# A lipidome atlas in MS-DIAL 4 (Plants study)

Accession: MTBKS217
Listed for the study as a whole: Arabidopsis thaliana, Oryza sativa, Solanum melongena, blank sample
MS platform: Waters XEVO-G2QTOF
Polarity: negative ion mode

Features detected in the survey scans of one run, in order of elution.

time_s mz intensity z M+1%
741 112.986 3.5e2 - -
741 134.037 2.5e2 - -
741 187.943 5.1e2 - -
741 120.052 4.3e2 - -
741 127.054 2.5e2 - -
741 148.052 3.7e2 - -
742 124.047 2.8e2 - -
742 110.035 3.8e2 - -
742 243.958 3.4e2 - -
742 180.861 3.3e2 - -
742 197.808 2.8e2 - -
743 144.882 5.1e2 - -
743 145.932 2.5e2 - -
743 219.845 2.5e2 - -
744 123.054 5.1e2 - -
744 144.923 3.2e2 - -
744 245.949 2.9e2 - -
744 146.966 4.5e2 - -
744 162.893 3.0e2 - -
744 255.825 3.6e2 - -
745 134.037 3.0e2 - -
745 257.822 2.7e2 - -
745 243.956 2.7e2 - -
745 123.058 4.5e2 - -
746 231.931 3.8e2 - -
746 161.890 2.6e2 - -
746 148.052 3.9e2 - -
746 195.811 3.0e2 - -
746 159.977 5.6e2 - -
746 257.817 3.9e2 - -
746 142.884 3.7e2 - -
746 318.718 2.7e2 - -
746 130.040 2.6e2 - -
746 174.955 2.5e2 - -
746 150.067 3.4e2 - -
746 136.052 3.0e2 - -
746 110.036 2.6e2 - -
747 134.035 3.1e2 - -
747 231.933 4.3e2 - -
747 693.453 2.8e2 - -
747 124.053 5.2e2 - -
747 201.959 3.0e2 - -
747 671.465 2.6e2 - -
748 146.970 3.9e2 - -
748 322.719 2.8e2 - -
748 127.050 3.1e2 - -
748 219.847 3.9e2 - -
748 245.948 3.0e2 - -
748 243.955 2.7e2 - -
748 112.998 3.3e2 - -
749 146.964 3.8e2 - -
749 127.055 3.0e2 - -
749 125.036 2.3e2 - -
750 694.443 2.8e2 - -
750 106.042 6.1e2 - -
750 322.719 2.9e2 - -
750 107.026 2.4e2 - -
750 136.052 3.4e2 - -
750 159.972 3.3e2 - -
750 101.936 2.5e2 - -
751 324.715 2.4e2 - -
751 122.036 4.4e2 - -
751 127.044 3.9e2 - -
751 249.978 3.8e2 - -
751 159.895 2.6e2 - -
751 320.717 3.2e2 - -
751 187.938 4.3e2 - -
751 127.051 3.4e2 - -
752 485.282 4.8e2 - -
752 130.040 3.1e2 - -
752 130.995 3.1e2 - -
753 130.990 2.7e2 - -
753 160.892 2.6e2 - -
753 156.983 2.5e2 - -
754 695.469 3.8e2 - -
754 671.462 3.4e2 - -
754 142.881 2.9e2 - -
754 245.952 2.8e2 - -
754 139.008 2.8e2 - -
754 124.052 3.3e2 - -
755 162.894 3.8e2 - -
755 397.110 2.4e2 - -
755 146.967 5.2e2 - -
755 377.271 4.8e2 - -
756 123.020 3.3e2 - -
756 695.484 2.4e2 - -
756 430.623 2.3e2 - -
756 106.040 3.4e2 - -
756 231.933 4.6e2 - -
756 695.469 3.4e2 - -
757 221.843 2.3e2 - -
757 693.454 4.3e2 - -
757 137.009 3.2e2 - -
757 195.812 3.0e2 - -
757 101.933 3.2e2 - -
757 122.034 3.1e2 - -
757 669.465 2.9e2 - -
757 123.056 4.4e2 - -
757 182.837 2.4e2 - -
758 142.883 4.7e2 - -
758 219.843 2.4e2 - -
759 138.032 2.5e2 - -
759 130.042 2.5e2 - -
759 102.932 3.6e2 - -
759 122.037 2.4e2 - -
759 130.989 3.6e2 - -
760 144.923 2.9e2 - -
760 158.892 2.8e2 - -
760 671.469 3.1e2 - -
760 110.036 2.6e2 - -
760 695.466 4.7e2 - -
761 231.934 3.5e2 - -
761 101.935 3.1e2 - -
761 137.035 2.4e2 - -
761 119.948 3.0e2 - -
761 144.882 4.8e2 - -
761 142.882 4.1e2 - -
762 359.886 2.6e2 - -
762 134.036 3.4e2 - -
762 124.049 4.3e2 - -
762 669.446 3.5e2 - -
762 201.958 3.4e2 - -
762 249.977 3.1e2 - -
762 110.045 2.8e2 - -
763 144.925 3.5e2 - -
763 127.054 2.6e2 - -
763 148.052 3.0e2 - -
763 219.847 2.3e2 - -
763 187.938 4.8e2 - -
763 125.034 4.4e2 - -
763 158.893 3.6e2 - -
763 134.039 3.0e2 - -
763 159.974 6.4e2 - -
763 257.815 2.4e2 - -
764 146.965 5.7e2 - -
764 113.001 3.8e2 - -
764 320.724 2.8e2 - -
765 146.968 6.1e2 - -
765 124.053 5.9e2 - -
765 110.040 5.0e2 - -
765 187.942 6.0e2 - -
765 322.712 3.0e2 - -
765 240.872 2.6e2 - -
765 182.838 2.3e2 - -
765 231.930 5.4e2 - -
765 136.051 4.1e2 - -
766 102.934 2.7e2 - -
767 245.948 2.5e2 - -
767 150.069 2.6e2 - -
767 146.969 5.7e2 - -
767 101.935 4.0e2 - -
767 134.035 3.7e2 - -
768 219.846 4.2e2 - -
768 112.985 3.8e2 - -
768 671.460 3.6e2 - -
768 669.457 3.4e2 - -
768 693.463 4.3e2 - -
769 231.933 4.8e2 - -
769 322.713 3.7e2 - -
770 134.039 4.4e2 - -
770 106.043 4.9e2 - -
770 121.037 3.0e2 - -
770 112.985 3.0e2 - -
770 162.886 2.8e2 - -
770 224.903 2.4e2 - -
771 187.942 5.6e2 - -
771 320.723 3.2e2 - -
772 120.056 2.7e2 - -
772 696.468 2.5e2 - -
772 693.451 6.8e2 - -
772 671.476 5.6e2 - -
772 231.932 3.8e2 - -
772 123.058 3.0e2 - -
772 216.880 2.5e2 - -
772 136.050 4.0e2 - -
773 159.976 3.3e2 - -
773 226.898 2.8e2 - -
773 669.459 3.0e2 - -
773 187.933 2.4e2 - -
773 671.462 3.7e2 - -
774 112.986 2.8e2 - -
774 146.924 2.7e2 - -
775 136.048 2.5e2 - -
775 694.457 2.4e2 - -
775 123.054 2.4e2 - -
775 102.932 3.5e2 - -
775 142.881 2.6e2 - -
775 187.943 3.5e2 - -
776 399.935 3.5e2 - -
776 221.842 2.7e2 - -
776 189.861 2.7e2 - -
776 121.041 2.9e2 - -
777 695.463 5.6e2 - -
777 324.711 4.1e2 - -
777 144.928 3.0e2 - -
777 669.449 2.8e2 - -
777 113.000 2.5e2 - -
777 160.843 2.4e2 - -
777 101.937 3.7e2 - -
777 127.055 3.4e2 - -
777 142.885 2.7e2 - -
777 110.036 2.5e2 - -
777 102.935 3.1e2 - -
777 792.501 3.4e2 - -
778 322.713 4.0e2 - -
778 112.988 2.9e2 - -
779 146.966 6.7e2 - -
779 671.472 4.7e2 - -
779 304.917 4.0e2 - -
779 696.467 3.7e2 - -
779 124.052 4.3e2 - -
779 144.883 4.2e2 - -
779 136.055 4.0e2 - -
779 791.501 3.7e2 - -
779 257.816 2.4e2 - -
780 148.052 3.2e2 - -
780 224.903 2.4e2 - -
780 107.023 3.2e2 - -
781 320.717 4.9e2 - -
781 219.844 4.8e2 - -
781 144.921 2.7e2 - -
782 221.842 6.2e2 - -
782 191.947 3.2e2 - -
782 112.985 2.4e2 - -
782 160.842 5.3e2 - -
782 322.886 2.8e2 - -
782 695.460 4.7e2 - -
782 123.056 3.7e2 - -
782 170.869 2.4e2 - -
783 136.051 5.3e2 - -
783 188.972 3.8e2 - -
783 182.839 2.9e2 - -
783 127.050 2.7e2 - -
783 304.912 4.8e2 - -
783 235.924 3.3e2 - -
783 124.049 3.2e2 - -
784 158.973 5.6e2 - -
784 321.905 3.2e2 - -
784 127.054 4.5e2 - -
784 695.474 4.4e2 - -
784 146.937 3.9e2 - -
784 142.882 4.0e2 - -
784 150.065 2.5e2 - -
784 146.963 4.7e2 - -
784 229.872 3.1e2 - -
785 791.510 3.3e2 - -
785 162.840 3.8e2 - -
785 255.817 2.7e2 - -
786 144.924 2.6e2 - -
786 148.050 3.0e2 - -
786 124.051 3.7e2 - -
787 187.943 2.7e2 - -
787 671.458 2.8e2 - -
787 229.877 2.8e2 - -
787 693.448 2.9e2 - -
787 257.817 2.7e2 - -
788 130.968 3.7e2 - -
788 144.883 2.7e2 - -
788 146.965 6.2e2 - -
788 134.036 3.2e2 - -
788 341.046 3.2e2 - -
788 107.024 3.6e2 - -
788 123.053 2.5e2 - -
788 322.716 4.1e2 - -
789 791.491 5.4e2 - -
789 137.009 2.4e2 - -
789 158.977 3.7e2 - -
789 127.051 2.5e2 - -
789 401.926 2.6e2 - -
789 187.861 5.8e2 - -
790 180.921 2.8e2 - -
791 239.901 3.6e2 - -
791 134.862 2.5e2 - -
791 162.839 5.9e2 - -
791 187.859 3.9e2 - -
791 146.961 3.9e2 - -
791 341.053 2.7e2 - -
791 221.844 5.7e2 - -
791 136.051 3.8e2 - -
791 226.897 3.0e2 - -
791 190.930 2.7e2 - -
792 164.836 3.1e2 - -
792 100.933 3.1e2 - -
792 182.836 2.4e2 - -
792 146.937 3.9e2 - -
793 180.925 2.9e2 - -
793 142.882 3.3e2 - -
793 134.036 2.6e2 - -
793 324.717 3.2e2 - -
793 189.858 2.4e2 - -
794 205.843 5.1e2 - -
794 158.974 3.0e2 - -
794 125.874 2.8e2 - -
794 102.947 2.7e2 - -
794 187.861 4.9e2 - -
794 228.956 2.8e2 - -
795 221.845 5.4e2 - -
795 189.861 3.4e2 - -
795 219.848 6.3e2 - -
795 320.716 4.0e2 - -
795 256.953 5.2e2 - -
795 144.879 4.0e2 - -
795 341.051 3.7e2 - -
795 206.975 3.2e2 - -
795 271.922 2.5e2 - -
796 187.939 2.4e2 - -
796 210.951 4.2e2 - -
796 137.010 3.4e2 - -
797 124.053 2.7e2 - -
797 320.722 3.4e2 - -
797 110.036 2.6e2 - -
797 123.055 3.1e2 - -
797 134.038 2.4e2 - -
798 146.941 4.1e2 - -
798 255.821 3.0e2 - -
798 100.930 4.4e2 - -
798 226.903 2.4e2 - -
798 239.901 2.4e2 - -
798 322.713 3.5e2 - -
798 146.965 4.5e2 - -
798 210.951 3.8e2 - -
799 215.869 2.6e2 - -
799 132.867 2.8e2 - -
800 255.823 2.9e2 - -
800 256.957 5.1e2 - -
800 189.857 4.8e2 - -
800 136.051 3.2e2 - -
801 178.975 5.4e2 - -
801 123.056 3.1e2 - -
801 205.838 2.9e2 - -
801 134.864 4.5e2 - -
801 106.039 3.2e2 - -
801 231.930 3.0e2 - -
802 206.976 5.0e2 - -
802 134.035 3.5e2 - -
802 106.042 3.2e2 - -
802 320.720 2.3e2 - -
802 210.948 7.0e2 - -
802 221.845 4.5e2 - -
802 134.039 4.3e2 - -
802 110.038 3.0e2 - -
802 125.872 2.5e2 - -
803 322.717 4.7e2 - -
803 210.951 4.7e2 - -
803 341.054 2.8e2 - -
803 150.066 2.8e2 - -
803 207.839 2.6e2 - -
803 235.924 2.5e2 - -
803 178.973 3.7e2 - -
803 124.051 3.5e2 - -
803 132.866 2.7e2 - -
804 146.961 4.7e2 - -
804 341.049 4.6e2 - -
804 134.866 3.9e2 - -
804 215.868 3.6e2 - -
804 229.878 3.1e2 - -
805 257.818 4.0e2 - -
806 256.955 5.1e2 - -
806 146.942 3.5e2 - -
806 100.934 2.9e2 - -
806 221.846 4.8e2 - -
806 137.008 2.8e2 - -
806 180.923 4.1e2 - -
807 189.857 4.0e2 - -
807 221.841 4.8e2 - -
807 299.001 4.7e2 - -
808 182.918 2.6e2 - -
808 341.052 3.8e2 - -
808 182.836 2.4e2 - -
808 189.861 3.9e2 - -
808 102.949 3.0e2 - -
808 303.942 2.6e2 - -
808 320.717 3.5e2 - -
808 205.839 2.6e2 - -
809 110.029 2.3e2 - -
809 146.967 4.5e2 - -
809 142.879 2.9e2 - -
810 145.930 3.5e2 - -
810 206.974 6.1e2 - -
810 182.921 3.6e2 - -
810 190.927 2.4e2 - -
811 144.883 3.7e2 - -
811 168.888 2.4e2 - -
811 160.842 6.3e2 - -
811 303.936 3.0e2 - -
811 137.038 2.6e2 - -
811 164.837 2.4e2 - -
812 134.866 3.6e2 - -
812 158.976 2.5e2 - -
813 146.968 2.9e2 - -
813 112.985 2.7e2 - -
813 249.977 2.6e2 - -
813 127.870 2.5e2 - -
813 215.867 3.7e2 - -
813 214.879 3.1e2 - -
814 299.003 5.0e2 - -
814 142.880 2.6e2 - -
814 137.009 2.8e2 - -
815 178.978 5.6e2 - -
815 123.054 4.1e2 - -
